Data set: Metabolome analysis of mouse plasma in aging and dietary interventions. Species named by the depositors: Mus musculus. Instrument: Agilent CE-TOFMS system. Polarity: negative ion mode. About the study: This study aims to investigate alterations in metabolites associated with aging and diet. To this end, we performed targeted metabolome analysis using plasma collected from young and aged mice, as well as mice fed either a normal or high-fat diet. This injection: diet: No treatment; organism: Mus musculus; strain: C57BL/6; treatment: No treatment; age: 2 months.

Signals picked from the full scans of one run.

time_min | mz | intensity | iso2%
20.23 | 58.693 | 4.1e3 | -
20.23 | 118.833 | 1.6e3 | -
20.26 | 120.819 | 2.7e3 | -
20.27 | 60.186 | 6.4e3 | -
20.28 | 155.001 | 1.8e3 | -
20.30 | 119.531 | 1.6e4 | -
20.30 | 59.984 | 1.5e4 | -
20.30 | 60.529 | 4.0e3 | -
20.32 | 60.208 | 6.3e3 | -
20.32 | 60.629 | 3.5e3 | -
20.33 | 94.992 | 1.7e3 | -
20.34 | 58.969 | 4.1e3 | -
20.34 | 61.214 | 2.2e3 | -
20.34 | 118.732 | 1.7e3 | -
20.34 | 123.991 | 1.6e3 | -
20.34 | 92.617 | 1.6e3 | -
20.35 | 120.947 | 2.5e3 | -
20.35 | 155.006 | 1.7e3 | -
20.35 | 118.960 | 1.7e3 | -
20.35 | 106.022 | 1.7e3 | -
20.35 | 61.716 | 1.5e3 | -
20.36 | 120.986 | 2.4e3 | -
20.36 | 118.327 | 1.9e3 | -
20.37 | 60.122 | 8.6e3 | -
20.37 | 58.599 | 3.3e3 | -
20.37 | 60.801 | 2.9e3 | -
20.38 | 59.699 | 1.2e4 | -
20.38 | 137.045 | 1.7e3 | -
20.40 | 119.563 | 1.5e4 | -
20.40 | 60.842 | 2.7e3 | -
20.40 | 61.570 | 1.6e3 | -
20.42 | 60.574 | 3.4e3 | -
20.43 | 61.127 | 2.6e3 | -
20.45 | 92.143 | 1.1e4 | -
20.45 | 120.743 | 2.8e3 | -
20.46 | 61.597 | 1.6e3 | -
20.48 | 59.951 | 7.7e3 | -
20.48 | 60.393 | 4.4e3 | -
20.48 | 58.750 | 4.1e3 | -
20.48 | 120.653 | 3.2e3 | -
20.48 | 121.139 | 2.7e3 | -
20.48 | 60.828 | 2.7e3 | -
20.48 | 118.808 | 1.7e3 | -
20.49 | 92.215 | 4.5e3 | -
20.51 | 60.122 | 8.3e3 | -
20.51 | 60.186 | 6.5e3 | -
20.51 | 120.302 | 5.3e3 | -
20.51 | 60.610 | 3.5e3 | -
20.51 | 118.446 | 1.8e3 | -
20.51 | 96.971 | 1.7e3 | -
20.53 | 59.984 | 1.6e4 | -
20.53 | 59.717 | 1.2e4 | -
20.54 | 120.615 | 3.4e3 | -
20.54 | 118.137 | 2.0e3 | -
20.55 | 60.416 | 4.5e3 | -
20.55 | 58.591 | 3.5e3 | -
20.55 | 96.975 | 1.7e3 | -
20.56 | 60.167 | 6.6e3 | -
20.56 | 121.671 | 1.5e3 | -
20.57 | 120.334 | 4.9e3 | -
20.57 | 60.457 | 4.1e3 | -
20.57 | 61.629 | 1.5e3 | -
20.58 | 60.203 | 6.5e3 | -
20.59 | 294.977 | 2.3e3 | -
20.59 | 91.036 | 1.8e3 | -
20.61 | 61.547 | 1.7e3 | -
20.61 | 61.570 | 1.7e3 | -
20.62 | 61.278 | 2.3e3 | -
20.62 | 118.371 | 2.0e3 | -
20.63 | 61.501 | 1.7e3 | -
20.64 | 60.814 | 2.8e3 | -
20.64 | 121.626 | 1.6e3 | -
20.67 | 60.131 | 8.5e3 | -
20.67 | 58.911 | 3.8e3 | -
20.67 | 61.455 | 1.7e3 | -
20.67 | 682.013 | 1.5e3 | -
20.68 | 60.878 | 2.5e3 | -
20.68 | 60.910 | 2.5e3 | -
20.69 | 119.696 | 1.1e4 | -
20.71 | 92.143 | 1.1e4 | -
20.71 | 61.118 | 2.5e3 | -
20.72 | 122.043 | 2.8e3 | -
20.72 | 121.183 | 2.4e3 | -
20.72 | 121.408 | 1.9e3 | -
20.72 | 118.852 | 1.6e3 | -
20.73 | 60.090 | 9.8e3 | -
20.73 | 59.843 | 8.8e3 | -
20.73 | 60.388 | 4.6e3 | -
20.73 | 155.001 | 1.8e3 | -
20.73 | 121.549 | 1.7e3 | -
20.73 | 123.991 | 1.7e3 | -
20.74 | 120.244 | 5.5e3 | -
20.74 | 294.983 | 2.3e3 | -
20.75 | 119.531 | 1.7e4 | -
20.76 | 60.122 | 8.1e3 | -
20.76 | 58.973 | 4.3e3 | -
20.77 | 60.149 | 6.9e3 | -
20.77 | 137.049 | 1.7e3 | -
20.78 | 60.737 | 2.8e3 | -
20.79 | 58.813 | 4.2e3 | -
20.79 | 121.280 | 2.0e3 | -
20.79 | 118.263 | 1.9e3 | -
20.79 | 118.187 | 1.8e3 | -
20.81 | 60.204 | 5.9e3 | -
20.81 | 61.091 | 3.1e3 | -
20.81 | 120.908 | 2.4e3 | -
20.81 | 118.896 | 1.6e3 | -
20.82 | 118.643 | 1.6e3 | -
20.83 | 120.870 | 2.6e3 | -
20.84 | 60.511 | 3.8e3 | -
20.84 | 92.270 | 3.6e3 | -
20.85 | 61.547 | 1.6e3 | -
20.87 | 199.166 | 3.1e3 | -
20.87 | 118.929 | 1.9e3 | -
20.88 | 58.626 | 3.7e3 | -
20.89 | 119.887 | 7.2e3 | -
20.89 | 58.782 | 4.1e3 | -
20.89 | 92.483 | 2.0e3 | -
20.91 | 60.633 | 3.4e3 | -
20.91 | 120.819 | 2.7e3 | -
20.91 | 121.248 | 2.2e3 | -
20.91 | 118.275 | 2.1e3 | -
20.91 | 118.149 | 2.0e3 | -
20.92 | 59.984 | 1.6e4 | -
20.92 | 120.174 | 7.4e3 | -
20.92 | 60.185 | 6.7e3 | -
20.92 | 89.998 | 5.0e3 | -
20.92 | 120.487 | 4.0e3 | -
20.92 | 118.935 | 1.6e3 | -
20.93 | 118.845 | 1.6e3 | -
20.93 | 124.041 | 1.6e3 | -
20.94 | 91.037 | 2.5e3 | -
20.95 | 60.773 | 2.8e3 | -
20.96 | 60.149 | 6.9e3 | -
20.96 | 155.006 | 1.8e3 | -
20.97 | 106.021 | 1.7e3 | -
20.97 | 61.538 | 1.6e3 | -
20.97 | 124.036 | 1.5e3 | -
20.98 | 92.163 | 5.4e3 | -
20.98 | 118.795 | 1.6e3 | -
20.98 | 61.556 | 1.5e3 | -
20.98 | 61.629 | 1.5e3 | -
21.00 | 121.395 | 2.0e3 | -
21.01 | 60.343 | 4.8e3 | -
21.03 | 121.370 | 2.0e3 | -
21.03 | 118.466 | 1.9e3 | -
21.04 | 120.359 | 4.7e3 | -
21.04 | 121.203 | 2.4e3 | -
21.05 | 60.167 | 6.7e3 | -
21.05 | 120.825 | 2.8e3 | -
21.06 | 121.145 | 2.6e3 | -
21.06 | 61.178 | 2.4e3 | -
21.06 | 118.770 | 1.5e3 | -
21.07 | 106.018 | 1.7e3 | -
21.08 | 60.733 | 3.0e3 | -
21.08 | 118.345 | 2.0e3 | -
21.10 | 120.448 | 4.2e3 | -
21.10 | 61.702 | 1.5e3 | -
21.12 | 120.333 | 4.8e3 | -
21.12 | 294.982 | 2.3e3 | -
21.12 | 342.088 | 2.0e3 | -
21.12 | 137.045 | 1.9e3 | -
21.13 | 61.163 | 2.4e3 | -
21.15 | 60.886 | 2.7e3 | -
21.15 | 121.600 | 1.7e3 | -
21.16 | 120.436 | 4.2e3 | -
21.17 | 60.415 | 4.6e3 | -
21.17 | 155.001 | 1.9e3 | -
21.18 | 61.300 | 2.2e3 | -
21.20 | 118.275 | 1.9e3 | -
21.21 | 121.434 | 1.8e3 | -
21.21 | 118.706 | 1.8e3 | -
21.21 | 96.971 | 1.7e3 | -
21.21 | 117.998 | 1.6e3 | -
21.23 | 59.984 | 1.5e4 | -
21.23 | 60.683 | 3.2e3 | -
21.23 | 61.720 | 1.5e3 | -
21.24 | 59.915 | 7.9e3 | -
21.24 | 61.110 | 3.2e3 | -
21.24 | 307.114 | 3.0e3 | -
21.26 | 92.215 | 4.2e3 | -
21.26 | 60.565 | 3.5e3 | -
21.26 | 62.033 | 2.8e3 | -
21.26 | 118.244 | 1.9e3 | -
21.30 | 120.321 | 4.9e3 | -
21.31 | 106.022 | 1.7e3 | -
21.32 | 119.531 | 1.7e4 | -
21.32 | 94.993 | 1.8e3 | -
21.33 | 59.649 | 1.4e4 | -
21.33 | 58.679 | 3.9e3 | -
21.33 | 61.191 | 2.3e3 | -
21.33 | 118.934 | 1.8e3 | -
21.34 | 120.500 | 3.8e3 | -
21.34 | 118.332 | 2.0e3 | -
21.34 | 118.503 | 1.8e3 | -
21.35 | 120.544 | 3.7e3 | -
21.35 | 61.447 | 1.7e3 | -
21.36 | 92.539 | 1.6e3 | -
21.37 | 60.113 | 8.2e3 | -
21.37 | 58.973 | 4.4e3 | -
